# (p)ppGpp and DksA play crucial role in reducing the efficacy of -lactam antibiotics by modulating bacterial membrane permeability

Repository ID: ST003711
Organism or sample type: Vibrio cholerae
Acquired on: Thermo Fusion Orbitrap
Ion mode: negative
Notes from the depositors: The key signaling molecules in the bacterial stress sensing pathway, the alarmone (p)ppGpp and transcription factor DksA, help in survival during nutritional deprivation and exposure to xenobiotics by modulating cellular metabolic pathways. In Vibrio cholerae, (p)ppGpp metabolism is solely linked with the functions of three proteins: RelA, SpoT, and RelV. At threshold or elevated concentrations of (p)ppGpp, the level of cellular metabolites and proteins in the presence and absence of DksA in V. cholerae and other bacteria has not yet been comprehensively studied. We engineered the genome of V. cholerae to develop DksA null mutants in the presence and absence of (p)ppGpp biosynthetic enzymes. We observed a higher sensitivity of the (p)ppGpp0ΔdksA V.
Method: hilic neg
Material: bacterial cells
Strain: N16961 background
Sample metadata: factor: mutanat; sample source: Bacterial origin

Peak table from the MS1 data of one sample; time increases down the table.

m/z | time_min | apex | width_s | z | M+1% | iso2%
357.215 | 3.39 | 9.9e3 | 9 | - | - | -
244.982 | 3.42 | 1.0e4 | 136 | - | - | -
526.845 | 3.42 | 7.5e3 | 21 | - | - | -
321.042 | 3.42 | 7.4e3 | 11 | - | - | -
221.842 | 3.42 | 6.4e3 | 12 | - | - | -
551.150 | 3.42 | 6.1e3 | 7 | - | - | -
169.087 | 3.42 | 5.5e3 | 14 | - | - | -
85.004 | 3.42 | 5.2e3 | 44 | - | - | -
256.822 | 3.42 | 5.0e3 | 32 | - | - | -
258.819 | 3.42 | 4.8e3 | 11 | - | - | -
492.866 | 3.45 | 1.3e4 | 25 | - | - | -
397.080 | 3.45 | 1.2e4 | 25 | - | - | -
399.077 | 3.45 | 8.2e3 | 25 | - | - | -
331.073 | 3.45 | 7.8e3 | 19 | - | - | -
676.708 | 3.45 | 7.7e3 | 21 | - | - | -
548.827 | 3.45 | 7.7e3 | 21 | - | - | -
103.040 | 3.45 | 6.6e3 | 23 | - | - | -
152.035 | 3.48 | 3.9e4 | 193 | - | - | -
327.029 | 3.48 | 8.8e3 | 19 | - | - | -
286.854 | 3.48 | 8.7e3 | 87 | - | - | -
416.848 | 3.48 | 6.1e3 | 97 | - | - | -
624.757 | 3.48 | 4.8e3 | 21 | - | - | -
434.942 | 3.48 | 4.4e3 | 11 | - | - | -
414.939 | 3.51 | 3.8e4 | 25 | - | - | -
269.078 | 3.51 | 1.6e4 | 23 | - | - | -
564.801 | 3.51 | 1.6e4 | 23 | - | - | -
562.804 | 3.51 | 1.2e4 | 18 | - | - | -
335.061 | 3.51 | 1.1e4 | 21 | - | - | -
368.025 | 3.51 | 1.0e4 | 23 | - | - | -
472.897 | 3.51 | 8.4e3 | 21 | - | - | -
400.962 | 3.51 | 8.3e3 | 21 | - | - | -
349.077 | 3.51 | 7.3e3 | 23 | - | - | -
108.021 | 3.51 | 7.2e3 | 21 | - | - | -
712.667 | 3.51 | 7.0e3 | 21 | - | - | -
118.041 | 3.51 | 6.1e3 | 156 | - | - | -
157.908 | 3.51 | 5.5e3 | 28 | - | - | -
546.830 | 3.51 | 4.5e3 | 16 | - | - | -
274.867 | 3.51 | 4.4e3 | 23 | - | - | -
490.869 | 3.54 | 2.8e4 | 23 | - | - | -
268.071 | 3.54 | 2.7e4 | 25 | 1 | 12 | -
376.983 | 3.54 | 2.6e4 | 23 | - | - | -
135.031 | 3.54 | 2.2e4 | 28 | - | - | -
571.131 | 3.54 | 1.7e4 | 21 | - | - | -
566.799 | 3.54 | 1.0e4 | 21 | - | - | -
636.737 | 3.54 | 7.1e3 | 14 | - | - | -
95.025 | 3.54 | 6.6e3 | 135 | - | - | -
498.900 | 3.54 | 5.9e3 | 12 | - | - | -
121.039 | 3.54 | 5.5e3 | 28 | - | - | -
609.087 | 3.54 | 5.5e3 | 12 | - | - | -
216.908 | 3.54 | 5.3e3 | 19 | - | - | -
390.294 | 3.54 | 5.2e3 | 14 | - | - | -
602.775 | 3.54 | 5.0e3 | 21 | - | - | -
573.129 | 3.54 | 4.9e3 | 16 | - | - | -
365.051 | 3.57 | 4.4e4 | 23 | 1 | 14 | -
351.035 | 3.57 | 4.3e4 | 23 | 1 | 13 | -
182.930 | 3.57 | 1.1e4 | 27 | - | - | -
175.072 | 3.57 | 7.6e3 | 21 | - | - | -
640.731 | 3.57 | 7.5e3 | 23 | - | - | -
151.061 | 3.57 | 4.9e3 | 32 | - | - | -
352.051 | 3.57 | 4.4e3 | 19 | - | - | -
416.936 | 3.60 | 3.0e4 | 23 | - | - | -
325.032 | 3.60 | 2.1e4 | 25 | - | - | -
488.871 | 3.60 | 2.0e4 | 25 | - | - | -
450.916 | 3.60 | 2.0e4 | 25 | - | - | -
378.980 | 3.60 | 1.8e4 | 25 | - | - | -
424.968 | 3.60 | 1.3e4 | 21 | - | - | -
535.155 | 3.60 | 9.6e3 | 12 | - | - | -
454.910 | 3.60 | 9.6e3 | 21 | - | - | -
674.711 | 3.60 | 9.2e3 | 18 | - | - | -
474.895 | 3.60 | 8.8e3 | 19 | - | - | -
209.949 | 3.60 | 8.1e3 | 25 | - | - | -
382.886 | 3.60 | 7.7e3 | 213 | - | - | -
452.913 | 3.63 | 2.0e4 | 23 | - | - | -
398.965 | 3.63 | 1.3e4 | 21 | - | - | -
449.012 | 3.63 | 1.1e4 | 21 | - | - | -
438.983 | 3.63 | 8.4e3 | 21 | - | - | -
638.734 | 3.63 | 8.0e3 | 19 | - | - | -
188.093 | 3.63 | 7.9e3 | 7 | - | - | -
714.664 | 3.63 | 7.6e3 | 18 | - | - | -
362.084 | 3.63 | 6.7e3 | 41 | - | - | -
436.939 | 3.63 | 4.8e3 | 12 | - | - | -
125.929 | 3.63 | 4.7e3 | 57 | - | - | -
288.851 | 3.63 | 4.4e3 | 16 | - | - | -
109.041 | 3.66 | 1.4e4 | 169 | - | - | -
304.048 | 3.66 | 7.5e3 | 19 | - | - | -
231.135 | 3.69 | 1.5e4 | 11 | - | - | -
166.051 | 3.69 | 1.4e4 | 188 | - | - | -
256.059 | 3.69 | 7.7e3 | 14 | - | - | -
296.100 | 3.69 | 5.5e3 | 19 | - | - | -
93.009 | 3.69 | 5.0e3 | 16 | - | - | -
350.051 | 3.69 | 4.8e3 | 12 | - | - | -
380.889 | 3.72 | 8.1e3 | 177 | - | - | -
462.591 | 3.72 | 6.0e3 | 21 | - | - | -
348.054 | 3.75 | 1.2e4 | 21 | - | - | -
234.004 | 3.78 | 2.0e4 | 21 | - | - | -
317.910 | 3.78 | 1.7e4 | 23 | - | - | -
336.159 | 3.78 | 8.0e3 | 9 | - | - | -
321.904 | 3.78 | 6.6e3 | 14 | - | - | -
208.048 | 3.78 | 6.4e3 | 14 | - | - | -
252.819 | 3.78 | 5.3e3 | 32 | - | - | -
187.022 | 3.78 | 4.8e3 | 14 | - | - | -
345.739 | 3.78 | 4.5e3 | 32 | - | - | -
133.015 | 3.80 | 4.2e4 | 21 | - | - | -
223.975 | 3.80 | 3.8e4 | 21 | - | - | -
307.936 | 3.80 | 1.4e4 | 21 | - | - | -
337.879 | 3.80 | 1.3e4 | 21 | - | - | -
229.049 | 3.80 | 1.3e4 | 19 | - | - | -
248.019 | 3.80 | 1.2e4 | 21 | - | - | -
151.039 | 3.80 | 1.0e4 | 25 | - | - | -
283.931 | 3.80 | 8.3e3 | 19 | - | - | -
447.770 | 3.80 | 7.5e3 | 19 | - | - | -
182.032 | 3.80 | 7.3e3 | 25 | - | - | -
710.349 | 3.80 | 7.1e3 | 83 | - | - | -
559.676 | 3.80 | 6.4e3 | 21 | - | - | -
161.045 | 3.80 | 5.2e3 | 19 | - | - | -
187.098 | 3.83 | 4.6e4 | 12 | - | - | -
333.884 | 3.83 | 3.1e4 | 21 | - | - | -
299.905 | 3.83 | 2.6e4 | 21 | - | - | -
188.016 | 3.83 | 2.3e4 | 19 | - | - | -
225.972 | 3.83 | 1.5e4 | 19 | - | - | -
205.065 | 3.83 | 7.8e3 | 9 | - | - | -
173.004 | 3.83 | 7.0e3 | 78 | - | - | -
317.965 | 3.83 | 6.9e3 | 12 | - | - | -
309.934 | 3.83 | 6.9e3 | 18 | - | - | -
335.881 | 3.86 | 3.4e4 | 21 | - | - | -
171.139 | 3.86 | 2.9e4 | 240 | - | - | -
319.907 | 3.86 | 2.1e4 | 21 | - | - | -
208.001 | 3.86 | 1.4e4 | 21 | - | - | -
261.949 | 3.86 | 1.4e4 | 21 | - | - | -
281.934 | 3.86 | 1.2e4 | 19 | - | - | -
278.822 | 3.86 | 1.1e4 | 82 | - | - | -
346.928 | 3.86 | 7.7e3 | 176 | - | - | -
707.542 | 3.86 | 7.7e3 | 19 | - | - | -
218.030 | 3.86 | 6.8e3 | 16 | - | - | -
371.840 | 3.86 | 6.8e3 | 18 | - | - | -
303.933 | 3.86 | 6.4e3 | 18 | - | - | -
709.539 | 3.86 | 6.1e3 | 12 | - | - | -
301.902 | 3.86 | 5.3e3 | 16 | - | - | -
691.568 | 3.86 | 4.6e3 | 19 | - | - | -
557.679 | 3.86 | 4.5e3 | 14 | - | - | -
297.907 | 3.89 | 3.4e4 | 21 | - | - | -
266.090 | 3.89 | 2.4e4 | 27 | - | - | -
259.952 | 3.89 | 2.3e4 | 21 | - | - | -
243.978 | 3.89 | 1.6e4 | 23 | - | - | -
171.030 | 3.89 | 1.5e4 | 11 | - | - | -
245.975 | 3.89 | 1.0e4 | 19 | - | - | -
302.066 | 3.89 | 9.1e3 | 23 | - | - | -
373.837 | 3.89 | 7.4e3 | 18 | - | - | -
120.929 | 3.89 | 6.9e3 | 80 | - | - | -
615.638 | 3.89 | 6.5e3 | 14 | - | - | -
521.702 | 3.89 | 6.4e3 | 19 | - | - | -
301.936 | 3.89 | 5.5e3 | 16 | - | - | -
617.635 | 3.89 | 5.1e3 | 9 | - | - | -
136.040 | 3.89 | 4.5e3 | 44 | - | - | -
444.247 | 3.92 | 1.2e4 | 11 | - | - | -
258.146 | 3.92 | 1.2e4 | 30 | - | - | -
180.016 | 3.92 | 6.9e3 | 27 | - | - | -
384.831 | 3.92 | 6.8e3 | 74 | - | - | -
213.038 | 3.92 | 6.6e3 | 19 | - | - | -
352.755 | 3.92 | 6.3e3 | 80 | - | - | -
633.609 | 3.92 | 5.9e3 | 19 | - | - | -
705.545 | 3.92 | 5.6e3 | 16 | - | - | -
445.773 | 3.92 | 5.5e3 | 16 | - | - | -
523.700 | 3.92 | 4.8e3 | 12 | - | - | -
284.268 | 3.95 | 4.6e4 | 224 | - | - | -
181.048 | 3.95 | 1.5e4 | 18 | - | - | -
173.057 | 3.95 | 1.3e4 | 14 | - | - | -
209.854 | 3.95 | 7.3e3 | 106 | - | - | -
448.615 | 3.95 | 5.5e3 | 35 | - | - | -
159.103 | 3.95 | 5.4e3 | 11 | - | - | -
117.056 | 3.95 | 4.7e3 | 37 | - | - | -
208.935 | 3.98 | 9.4e3 | 48 | - | - | -
136.997 | 3.98 | 8.6e3 | 142 | - | - | -
169.877 | 3.98 | 6.1e3 | 60 | - | - | -
213.985 | 3.98 | 6.1e3 | 16 | - | - | -
267.233 | 3.98 | 5.5e3 | 57 | - | - | -
172.958 | 3.98 | 5.3e3 | 16 | - | - | -
288.851 | 3.98 | 5.0e3 | 14 | - | - | -
298.911 | 3.98 | 4.8e3 | 19 | - | - | -
211.001 | 4.01 | 2.1e4 | 9 | - | - | -
266.796 | 4.01 | 1.7e4 | 76 | - | - | -
144.045 | 4.01 | 1.1e4 | 149 | - | - | -
104.954 | 4.01 | 9.8e3 | 82 | - | - | -
145.950 | 4.01 | 9.5e3 | 71 | - | - | -
364.773 | 4.01 | 7.3e3 | 78 | - | - | -
262.018 | 4.01 | 7.0e3 | 43 | - | - | -
324.914 | 4.01 | 7.0e3 | 71 | - | - | -
350.757 | 4.01 | 7.0e3 | 67 | - | - | -
552.498 | 4.01 | 6.9e3 | 57 | - | - | -
356.742 | 4.01 | 6.1e3 | 62 | - | - | -
277.992 | 4.01 | 5.9e3 | 32 | - | - | -
293.003 | 4.01 | 5.8e3 | 46 | - | - | -
524.545 | 4.01 | 5.7e3 | 35 | - | - | -
511.576 | 4.01 | 5.5e3 | 37 | - | - | -
250.822 | 4.01 | 5.4e3 | 76 | - | - | -
386.666 | 4.01 | 5.3e3 | 41 | - | - | -
241.181 | 4.01 | 4.7e3 | 21 | - | - | -
374.985 | 4.01 | 4.5e3 | 12 | - | - | -
300.869 | 4.04 | 1.5e4 | 80 | - | - | -
374.802 | 4.04 | 1.0e4 | 64 | - | - | -
115.921 | 4.04 | 8.9e3 | 92 | - | - | -
694.375 | 4.04 | 7.3e3 | 108 | - | - | -
154.037 | 4.04 | 7.1e3 | 67 | - | - | -
194.906 | 4.04 | 6.1e3 | 39 | - | - | -
125.035 | 4.04 | 6.1e3 | 112 | - | - | -
748.340 | 4.04 | 5.2e3 | 35 | - | - | -
390.662 | 4.04 | 4.6e3 | 14 | - | - | -
247.170 | 4.07 | 4.4e4 | 188 | - | - | -
130.957 | 4.07 | 1.4e4 | 83 | - | - | -
252.970 | 4.07 | 5.3e3 | 37 | - | - | -
331.150 | 4.07 | 4.7e3 | 28 | - | - | -
164.035 | 4.07 | 4.6e3 | 37 | - | - | -
164.839 | 4.10 | 3.2e4 | 39 | - | - | -
93.046 | 4.10 | 2.2e4 | 9 | - | - | -
389.291 | 4.10 | 1.7e4 | 287 | - | - | -
166.835 | 4.10 | 1.4e4 | 18 | - | - | -
164.838 | 4.10 | 1.2e4 | 27 | - | - | -
361.713 | 4.10 | 1.1e4 | 51 | - | - | -
248.973 | 4.10 | 1.0e4 | 282 | - | - | -
502.657 | 4.10 | 8.3e3 | 51 | - | - | -
972.135 | 4.10 | 8.2e3 | 69 | - | - | -
302.867 | 4.10 | 7.6e3 | 80 | - | - | -
234.999 | 4.10 | 7.3e3 | 39 | - | - | -
157.908 | 4.10 | 6.7e3 | 32 | - | - | -
470.580 | 4.10 | 6.2e3 | 67 | - | - | -
298.157 | 4.10 | 5.9e3 | 35 | - | - | -
168.832 | 4.10 | 5.4e3 | 39 | - | - | -
711.460 | 4.10 | 5.1e3 | 19 | - | - | -
495.602 | 4.10 | 4.7e3 | 12 | - | - | -
278.862 | 4.10 | 4.7e3 | 25 | - | - | -
376.679 | 4.10 | 4.4e3 | 27 | - | - | -
146.966 | 4.13 | 3.1e4 | 83 | - | - | -
178.044 | 4.13 | 1.3e4 | 34 | - | - | -
219.845 | 4.13 | 8.6e3 | 76 | - | - | -
128.999 | 4.13 | 8.4e3 | 37 | - | - | -
344.723 | 4.13 | 7.3e3 | 78 | - | - | -
158.127 | 4.13 | 6.6e3 | 142 | - | - | -
258.819 | 4.13 | 6.3e3 | 27 | - | - | -
223.029 | 4.13 | 6.1e3 | 37 | - | - | -
462.591 | 4.13 | 5.3e3 | 25 | - | - | -
284.806 | 4.13 | 5.1e3 | 28 | - | - | -
274.867 | 4.13 | 5.0e3 | 43 | - | - | -
191.858 | 4.13 | 5.0e3 | 25 | - | - | -
269.249 | 4.16 | 1.6e4 | 168 | - | - | -
359.716 | 4.16 | 1.5e4 | 133 | - | - | -
500.659 | 4.16 | 7.4e3 | 43 | - | - | -
348.925 | 4.16 | 6.8e3 | 160 | - | - | -
487.664 | 4.16 | 6.4e3 | 18 | - | - | -
574.592 | 4.16 | 5.4e3 | 34 | - | - | -
72.943 | 4.16 | 5.3e3 | 23 | - | - | -
581.514 | 4.16 | 5.1e3 | 53 | - | - | -
225.026 | 4.16 | 5.1e3 | 28 | - | - | -
387.276 | 4.16 | 5.0e3 | 12 | - | - | -
340.767 | 4.16 | 4.5e3 | 34 | - | - | -
400.835 | 4.16 | 4.4e3 | 16 | - | - | -
162.842 | 4.19 | 3.3e4 | 51 | - | - | -
137.918 | 4.19 | 1.9e4 | 113 | - | - | -
127.040 | 4.19 | 1.4e4 | 30 | - | - | -
285.783 | 4.19 | 1.0e4 | 124 | - | - | -
155.911 | 4.19 | 1.0e4 | 34 | - | - | -
294.179 | 4.19 | 9.9e3 | 186 | - | - | -
636.417 | 4.19 | 6.7e3 | 32 | - | - | -
323.089 | 4.19 | 6.6e3 | 16 | - | - | -
256.822 | 4.19 | 5.9e3 | 12 | - | - | -
130.996 | 4.19 | 5.9e3 | 25 | - | - | -
326.752 | 4.19 | 5.8e3 | 48 | - | - | -
491.608 | 4.19 | 5.6e3 | 50 | - | - | -
620.443 | 4.19 | 5.6e3 | 27 | - | - | -
178.943 | 4.19 | 5.5e3 | 34 | - | - | -
378.892 | 4.19 | 5.3e3 | 14 | - | - | -
149.045 | 4.19 | 5.1e3 | 11 | - | - | -
536.525 | 4.19 | 5.1e3 | 19 | - | - | -
350.796 | 4.19 | 5.0e3 | 74 | - | - | -
489.661 | 4.19 | 4.4e3 | 12 | - | - | -
173.082 | 4.22 | 3.1e4 | 12 | - | - | -
242.078 | 4.22 | 2.2e4 | 23 | - | - | -
612.454 | 4.22 | 1.1e4 | 51 | - | - | -
189.861 | 4.22 | 8.8e3 | 28 | - | - | -
672.410 | 4.22 | 8.7e3 | 48 | - | - | -
242.221 | 4.22 | 8.1e3 | 28 | - | - | -
598.478 | 4.22 | 6.9e3 | 53 | - | - | -
968.141 | 4.22 | 6.2e3 | 43 | - | - | -
600.475 | 4.22 | 6.0e3 | 44 | - | - | -
276.864 | 4.22 | 5.8e3 | 80 | - | - | -
450.611 | 4.22 | 5.8e3 | 39 | - | - | -
344.931 | 4.22 | 5.7e3 | 19 | - | - | -
210.932 | 4.22 | 5.4e3 | 25 | - | - | -
324.760 | 4.22 | 5.3e3 | 43 | - | - | -
715.454 | 4.22 | 5.3e3 | 21 | - | - | -
567.537 | 4.22 | 5.2e3 | 44 | - | - | -
184.927 | 4.22 | 5.0e3 | 16 | - | - | -
215.014 | 4.22 | 4.7e3 | 12 | - | - | -
838.246 | 4.22 | 4.5e3 | 11 | - | - | -
259.816 | 4.25 | 2.4e4 | 80 | - | - | -
278.055 | 4.25 | 1.7e4 | 23 | - | - | -
276.825 | 4.25 | 1.4e4 | 82 | - | - | -
250.973 | 4.25 | 1.3e4 | 46 | - | - | -
988.109 | 4.25 | 1.3e4 | 82 | - | - | -
283.786 | 4.25 | 1.1e4 | 115 | - | - | -
280.812 | 4.25 | 9.7e3 | 55 | - | - | -
507.581 | 4.25 | 8.3e3 | 124 | - | - | -
116.080 | 4.25 | 8.3e3 | 90 | - | - | -
312.734 | 4.25 | 7.8e3 | 103 | - | - | -
270.791 | 4.25 | 7.4e3 | 80 | - | - | -
992.103 | 4.25 | 7.2e3 | 58 | - | - | -
314.885 | 4.25 | 7.0e3 | 80 | - | - | -
208.986 | 4.25 | 5.7e3 | 14 | - | - | -
124.001 | 4.25 | 5.1e3 | 41 | - | - | -
143.915 | 4.25 | 4.7e3 | 30 | - | - | -
695.485 | 4.25 | 4.4e3 | 21 | - | - | -
290.841 | 4.28 | 1.5e4 | 82 | - | - | -
292.838 | 4.28 | 9.1e3 | 90 | - | - | -
366.770 | 4.28 | 8.3e3 | 78 | - | - | -
340.729 | 4.28 | 7.6e3 | 76 | - | - | -
778.290 | 4.28 | 7.6e3 | 53 | - | - | -
166.837 | 4.28 | 7.3e3 | 14 | - | - | -
376.799 | 4.28 | 6.9e3 | 76 | - | - | -
202.960 | 4.28 | 6.6e3 | 62 | - | - | -
414.851 | 4.28 | 5.2e3 | 35 | - | - | -
296.760 | 4.28 | 5.2e3 | 19 | - | - | -
260.851 | 4.28 | 4.7e3 | 58 | - | - | -
746.344 | 4.28 | 4.5e3 | 23 | - | - | -
268.793 | 4.31 | 1.5e4 | 82 | - | - | -
246.073 | 4.31 | 1.3e4 | 23 | - | - | -
282.809 | 4.31 | 9.0e3 | 108 | - | - | -
280.052 | 4.31 | 8.0e3 | 16 | - | - | -
310.898 | 4.31 | 7.8e3 | 78 | - | - | -
372.690 | 4.31 | 6.4e3 | 62 | - | - | -
670.414 | 4.31 | 6.0e3 | 35 | - | - | -
697.483 | 4.31 | 5.7e3 | 25 | - | - | -
85.004 | 4.31 | 5.6e3 | 128 | - | - | -
488.552 | 4.31 | 5.1e3 | 28 | - | - | -
157.051 | 4.31 | 4.8e3 | 19 | - | - | -
248.830 | 4.31 | 4.4e3 | 19 | - | - | -
139.023 | 4.34 | 3.4e4 | 218 | - | - | -
129.092 | 4.34 | 3.1e4 | 195 | - | - | -
342.726 | 4.34 | 1.3e4 | 80 | - | - | -
187.047 | 4.34 | 8.9e3 | 18 | - | - | -
160.935 | 4.34 | 7.3e3 | 43 | - | - | -
284.895 | 4.34 | 7.1e3 | 74 | - | - | -
213.880 | 4.34 | 6.0e3 | 57 | - | - | -
202.892 | 4.34 | 5.8e3 | 41 | - | - | -
596.481 | 4.34 | 5.6e3 | 21 | - | - | -
639.524 | 4.34 | 5.5e3 | 28 | - | - | -
358.828 | 4.34 | 4.9e3 | 16 | - | - | -
388.664 | 4.37 | 8.5e3 | 39 | - | - | -
158.939 | 4.37 | 7.3e3 | 19 | - | - | -
562.484 | 4.37 | 5.4e3 | 28 | - | - | -
374.986 | 4.37 | 5.0e3 | 11 | - | - | -
234.158 | 4.40 | 9.1e3 | 201 | - | - | -
762.317 | 4.40 | 8.0e3 | 55 | - | - | -
343.742 | 4.40 | 7.4e3 | 129 | - | - | -
526.542 | 4.40 | 6.4e3 | 41 | - | - | -
226.937 | 4.40 | 6.3e3 | 76 | - | - | -
221.842 | 4.40 | 5.9e3 | 50 | - | - | -
362.933 | 4.40 | 4.5e3 | 12 | - | - | -
187.038 | 4.43 | 1.2e4 | 19 | - | - | -
185.057 | 4.43 | 1.2e4 | 14 | - | - | -
153.030 | 4.43 | 7.8e3 | 25 | - | - | -
298.757 | 4.43 | 7.0e3 | 34 | - | - | -
398.846 | 4.43 | 6.3e3 | 16 | - | - | -
170.024 | 4.43 | 6.2e3 | 57 | - | - | -
273.026 | 4.43 | 5.8e3 | 9 | - | - | -
222.030 | 4.43 | 5.3e3 | 14 | - | - | -
199.969 | 4.43 | 5.3e3 | 9 | - | - | -
216.908 | 4.43 | 5.2e3 | 41 | - | - | -
404.952 | 4.43 | 4.6e3 | 25 | - | - | -
120.928 | 4.45 | 3.1e4 | 85 | - | - | -
102.957 | 4.45 | 2.6e4 | 82 | - | - | -
151.061 | 4.45 | 2.0e4 | 19 | - | - | -
289.000 | 4.45 | 1.1e4 | 11 | - | - | -
340.072 | 4.45 | 9.4e3 | 11 | - | - | -
118.969 | 4.45 | 8.7e3 | 73 | - | - | -
766.311 | 4.45 | 7.9e3 | 51 | - | - | -
238.801 | 4.45 | 7.3e3 | 97 | - | - | -
493.605 | 4.45 | 6.2e3 | 66 | - | - | -
112.999 | 4.45 | 5.9e3 | 32 | - | - | -
72.009 | 4.45 | 5.9e3 | 106 | - | - | -
178.952 | 4.45 | 5.0e3 | 11 | - | - | -
263.890 | 4.45 | 4.9e3 | 39 | - | - | -
468.247 | 4.45 | 4.7e3 | 51 | - | - | -
377.136 | 4.48 | 1.9e4 | 14 | - | - | -
282.252 | 4.48 | 1.2e4 | 133 | - | - | -
359.125 | 4.48 | 1.1e4 | 21 | - | - | -
108.021 | 4.48 | 8.1e3 | 78 | - | - | -
240.798 | 4.48 | 7.7e3 | 101 | - | - | -
123.902 | 4.48 | 5.5e3 | 51 | - | - | -
207.139 | 4.48 | 5.4e3 | 18 | - | - | -
211.134 | 4.48 | 5.0e3 | 62 | - | - | -
283.078 | 4.51 | 3.8e4 | 30 | - | - | -
238.004 | 4.51 | 1.5e4 | 28 | - | - | -
262.049 | 4.51 | 1.2e4 | 27 | - | - | -
169.877 | 4.51 | 7.0e3 | 14 | - | - | -
201.968 | 4.54 | 2.2e4 | 9 | - | - | -
217.119 | 4.54 | 1.3e4 | 25 | - | - | -
132.030 | 4.54 | 1.3e4 | 9 | - | - | -
312.172 | 4.54 | 1.2e4 | 186 | - | - | -
266.089 | 4.54 | 8.0e3 | 27 | - | - | -
188.046 | 4.54 | 6.3e3 | 21 | - | - | -
240.002 | 4.54 | 4.8e3 | 18 | - | - | -
